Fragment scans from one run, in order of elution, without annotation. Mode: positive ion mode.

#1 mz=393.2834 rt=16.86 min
{"mz": [271.2056,323.2359,337.1424,347.2651,357.2528,375.3461,376.3157], "ab": [3,2,5,2,3,50,100]}

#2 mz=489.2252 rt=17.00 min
{"mz": [105.0234,118.9950,203.0901,207.1568,209.0459,229.0452,231.1176,233.0799,247.0458,255.2280,263.1459,265.0489,293.0511,367.1626,369.1615,377.3159,383.1003,433.2590,443.3071,471.3687,472.3421,480.8139], "ab": [45,32,12,16,25,40,10,14,21,9,10,31,77,9,83,19,100,18,9,52,40,8]}

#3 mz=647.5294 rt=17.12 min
{"mz": [140.1356,184.0551,396.2766,460.5266,508.4373,509.5098,517.4222,526.5248,534.4257,535.4254,536.4369,573.5526,587.5352,600.5623,601.6155,629.5565,630.6138], "ab": [4,3,6,3,62,3,3,9,5,100,7,2,2,29,3,12,8]}

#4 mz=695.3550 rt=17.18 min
{"mz": [184.1348,227.2040,281.3371,283.3054,309.3625,579.6906,582.5762,594.5672,595.6042,621.3957,633.5692,635.5657,637.4617,648.7064,664.8561,665.6708,673.0426,675.4529,677.7372,678.5453,683.9308,686.6730], "ab": [5,6,6,7,5,4,4,5,4,4,5,8,19,4,6,9,4,4,35,19,4,100]}

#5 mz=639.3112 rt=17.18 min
{"mz": [151.0154,181.0258,197.0724,255.2313,313.1192,337.0230,338.0260,339.0278,369.1816,377.0905,393.0855,394.0887,395.0907,433.1528,471.1229,526.1828,527.1859,555.2627,582.2444,583.2482,611.3248,639.3132], "ab": [5,5,2,2,3,3,3,2,28,4,4,7,6,6,3,13,31,3,20,100,23,25]}

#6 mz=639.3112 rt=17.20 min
{"mz": [369.2104,527.3133,581.5911,582.4851,583.3232,611.3835,621.4152,622.4707], "ab": [4,5,2,25,100,38,2,4]}

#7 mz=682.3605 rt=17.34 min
{"mz": [255.2392,637.3546,664.4909,665.5042,673.7672], "ab": [13,100,6,74,7]}

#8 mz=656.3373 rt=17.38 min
{"mz": [463.4520,544.4124,597.4719,599.3817,600.3264,605.5718,611.5098,612.4803,621.4764,638.7124,639.4299], "ab": [3,2,2,2,14,2,4,2,4,12,100]}

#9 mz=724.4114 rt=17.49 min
{"mz": [95.0853,102.1251,111.0434,113.0598,133.0854,139.0752,171.1374,177.1116,178.7930,184.0730,199.1321,227.2014,255.2312,281.2358,287.1473,309.2805,310.3018,379.3854,582.2433,631.8901,675.9661,691.2644], "ab": [3,2,3,4,18,3,34,3,2,25,3,4,100,2,3,3,2,2,3,2,3,2]}

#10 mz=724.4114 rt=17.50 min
{"mz": [184.0479,255.2307,256.2282,364.3815,511.3513,539.5359,594.5773,626.8381,637.4467,638.4758,649.9886,661.5396,665.8103,672.1583,679.5754,688.6263,689.5974,693.8057,694.5280,706.6204,707.6711,716.2151], "ab": [5,100,10,5,6,16,5,12,7,7,7,8,7,13,6,9,23,12,10,30,40,52]}

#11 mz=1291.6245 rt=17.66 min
{"mz": [439.2657,458.3999,619.1652,643.9361,654.4233,655.5152,657.5800,837.7422,838.6980,927.7439,936.7495,972.8228,1052.5894,1072.9952,1093.5509,1117.6349,1149.8894,1162.0028,1233.9260,1252.8584,1259.8630,1274.6519], "ab": [34,83,50,48,36,31,35,49,33,34,34,100,31,31,66,35,70,50,36,40,33,34]}

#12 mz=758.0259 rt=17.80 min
{"mz": [96.9137,116.0503,133.0851,134.1497,136.0888,149.1668,184.0731,255.2319,281.0503,281.2467,282.2502,286.2495,307.0166,340.0042,343.1472,415.0341,513.8701,576.0410,721.7107], "ab": [4,5,15,4,4,4,9,20,7,40,46,5,4,100,5,5,5,4,4]}

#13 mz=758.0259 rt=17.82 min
{"mz": [255.2422,281.1965,282.3338,339.9285,387.1605,429.0732,502.5386,503.2627,573.1523,627.5172,645.6957,646.4864,659.5559,670.5623,699.4997,712.5864,713.6764,722.4657,723.3800,739.5811,740.5250,741.5964], "ab": [19,20,11,67,4,4,5,7,5,4,10,38,7,7,6,5,5,15,11,24,100,25]}

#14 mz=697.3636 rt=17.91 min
{"mz": [323.3458,355.3074,495.5768,565.2329,572.6824,577.5715,591.1589,599.5246,610.4921,628.4705,634.5504,637.4119,638.5707,639.3784,662.5585,668.7159,669.4479,679.3912,680.4214,685.5692,688.4761,689.1564], "ab": [17,5,5,10,4,6,48,28,6,4,3,27,10,100,5,3,5,25,23,5,6,13]}

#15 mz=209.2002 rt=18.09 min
{"mz": [95.1237,109.1056,121.1197,125.1445,135.1113,137.1441,139.1543,149.0016,151.1982,163.1784,166.1950,167.0518,177.1524,181.1779,182.2307,191.1166], "ab": [2,2,8,3,4,3,9,54,7,9,3,38,2,8,13,100]}

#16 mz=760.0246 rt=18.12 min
{"mz": [171.1600,173.0550,227.1349,281.1856,309.2535,457.3329,475.2286,547.3945,553.3901,575.5168,593.4340,647.4889,675.4086,699.1135,725.4421,729.9417,730.5981,741.5958,742.8711,743.6476,751.2957,752.1339], "ab": [9,7,20,8,28,11,6,22,10,6,16,13,8,8,12,42,20,10,41,100,22,60]}

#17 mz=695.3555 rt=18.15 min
{"mz": [227.2349,283.3319,309.3371,526.4548,546.0619,572.4183,583.6716,597.5457,607.2235,608.5841,614.6132,629.9623,632.7200,634.6123,635.7649,637.5056,639.2913,663.7378,665.1774,677.7261,678.5720,686.7412], "ab": [5,4,4,3,2,2,5,4,3,2,2,3,2,3,4,6,5,3,6,21,23,100]}

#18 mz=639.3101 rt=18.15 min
{"mz": [337.0228,338.0263,339.0280,369.1817,393.0856,394.0890,395.0908,433.1533,471.1225,526.1827,527.1855,582.2446,583.2478,611.3253,639.3124], "ab": [3,3,2,11,4,7,7,2,3,14,30,21,100,9,20]}

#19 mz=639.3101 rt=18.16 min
{"mz": [527.3160,581.5361,582.5261,583.3021,584.0446,611.3550], "ab": [4,2,31,100,3,16]}

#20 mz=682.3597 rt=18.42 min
{"mz": [255.2274,497.3957,637.2917,637.8972,664.8726,665.4890,673.6754], "ab": [11,2,100,3,8,60,5]}

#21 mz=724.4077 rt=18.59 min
{"mz": [309.3398,364.3699,538.8126,539.5061,594.4692,608.4867,625.7127,626.7451,637.4657,638.4724,661.3723,664.4469,665.4441,666.4194,679.5004,688.6890,689.5721,690.6208,692.5599,706.6238,707.5057,715.8094], "ab": [15,18,11,24,11,14,11,39,17,35,21,13,14,17,16,12,30,15,11,70,100,29]}

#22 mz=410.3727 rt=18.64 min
{"mz": [130.0196,210.1389,288.2831,289.2026,307.2217,322.1589,326.9509,336.4088,347.2262,350.3401,351.2250,352.3801,353.2732,354.3842,364.2606,365.3240,369.0896,374.3391,375.3156,379.3174,392.3053,393.2131], "ab": [19,5,10,9,4,5,6,5,7,9,6,38,4,10,10,14,23,13,7,5,100,46]}

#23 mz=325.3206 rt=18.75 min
{"mz": [109.0815,125.1407,137.1286,163.1867,165.1498,181.1697,183.0665,191.1525,193.1876,195.0990,251.2392,255.2891,265.2984,267.3346,269.1186,279.2047,280.2118,281.2215,289.3029,298.2980,307.2630,308.3349], "ab": [7,4,8,4,10,4,4,4,5,4,7,4,8,5,48,6,7,4,22,74,100,6]}

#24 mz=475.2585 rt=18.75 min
{"mz": [289.0621,307.0724,307.1086,345.1242,363.1376,401.1866,419.1971,475.2585], "ab": [3,7,5,21,47,39,100,6]}

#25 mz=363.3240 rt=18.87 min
{"mz": [89.1012,123.1427,133.1333,135.0764,137.1116,151.1913,177.1032,191.2050,195.0959,205.1833,221.2505,251.1783,257.3049,303.3652,305.2542,307.0991,308.0536,317.1978,319.3496,327.2870,345.2804,346.2484], "ab": [4,7,6,5,4,7,7,5,25,4,4,7,7,5,8,100,7,5,4,8,73,4]}

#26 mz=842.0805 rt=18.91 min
{"mz": [255.1877,281.2098,282.2332,339.9803,439.9927,466.7463,468.0175,486.0436,784.2756,797.3958,807.5431,811.8637,822.9017,823.9402,824.9786,825.6776], "ab": [3,2,2,43,3,2,100,13,3,2,2,4,2,5,67,7]}

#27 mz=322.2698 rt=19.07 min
{"mz": [109.1484,150.1444,151.1644,164.1945,181.1906,182.2142,193.2061,196.2102,210.2088,220.1420,250.9912,263.2720,264.2563,265.2867,266.2120,277.2047,286.2782,287.2967,294.3567,303.3327,304.2727,305.3454], "ab": [6,5,5,4,6,5,5,4,6,19,5,7,11,5,8,6,8,4,5,9,100,35]}

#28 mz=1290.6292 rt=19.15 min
{"mz": [563.2876,609.3558,844.7299,972.3259,1029.2295,1086.8329,1088.8859,1132.9613,1135.5463,1148.9708,1187.2104,1198.7916,1213.9679,1218.8912,1243.0623,1249.2213,1254.9092,1255.9042,1259.5312,1262.3057,1272.7716,1273.6241], "ab": [14,14,13,17,15,23,14,100,22,17,13,14,25,20,12,20,19,17,19,13,33,15]}

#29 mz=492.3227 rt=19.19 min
{"mz": [380.4142,429.4044,432.3392,434.4159,447.4822,456.4929,457.4147,474.4019,475.3463,483.5456], "ab": [2,2,2,2,3,3,3,21,100,2]}

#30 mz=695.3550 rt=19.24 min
{"mz": [171.1293,184.1263,227.2402,283.2874,284.0679,369.2346,583.5018,589.3987,635.4301,637.4261,639.4088,642.4878,643.1383,658.8964,659.6490,665.1129,673.1069,677.2709,677.9512,678.6085,686.6626,687.4609], "ab": [3,2,7,6,2,2,3,2,4,9,5,2,2,4,2,4,3,12,14,34,100,4]}

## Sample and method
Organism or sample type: Homo sapiens
Mass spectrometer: LTQ Orbitrap Velos
Run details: extract: MPLEx chloroform phase (lipids); treatment: mock infection; material: primary human microvascular endothelial cells; method: lipidomics, positive mode, HSS T3 column, LTQ Orbitrap Velos; time: 12 h
Study: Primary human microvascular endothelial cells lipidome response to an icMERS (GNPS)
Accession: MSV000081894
